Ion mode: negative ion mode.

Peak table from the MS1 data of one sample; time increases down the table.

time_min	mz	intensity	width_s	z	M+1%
6.11	115.922	2.0e1	13	-	-
6.12	563.348	9.7e0	9	-	-
6.13	162.985	9.4e0	3	-	-
6.13	162.833	4.1e0	3	-	-
6.14	429.176	1.7e1	4	-	-
6.14	100.933	1.5e1	10	-	-
6.14	677.132	9.1e0	5	-	-
6.14	128.922	5.1e0	4	-	-
6.16	178.978	1.3e1	3	-	-
6.16	173.871	1.2e1	4	-	-
6.17	125.875	1.7e1	11	-	-
6.18	123.903	7.1e0	5	-	-
6.18	114.931	6.1e0	5	-	-
6.18	806.331	4.1e0	4	-	-
6.19	172.862	9.1e0	5	-	-
6.19	804.291	4.7e0	7	-	-
6.19	170.835	4.1e0	5	-	-
6.20	477.125	9.1e0	5	-	-
6.21	874.247	1.1e1	4	-	-
6.21	134.906	7.1e0	4	-	-
6.22	839.304	6.1e0	4	-	-
6.22	853.312	2.0e1	5	-	-
6.22	493.112	9.1e0	4	-	-
6.23	115.924	1.9e1	8	-	-
6.24	178.975	1.1e1	4	-	-
6.24	837.305	9.9e0	3	-	-
6.25	854.303	7.1e0	2	-	-
6.25	122.897	4.1e0	4	-	-
6.27	572.212	7.1e0	6	-	-
6.29	118.992	9.1e0	9	-	-
6.29	494.116	5.1e0	4	-	-
6.30	162.987	1.2e1	4	-	-
6.30	572.241	5.1e0	5	-	-
6.31	115.920	1.9e1	7	-	-
6.31	640.106	1.6e1	3	-	-
6.33	190.925	8.1e0	4	-	-
6.33	134.987	1.2e1	11	-	-
6.33	147.898	5.3e0	5	-	-
6.34	117.930	1.2e1	6	-	-
6.36	179.107	1.6e1	7	-	-
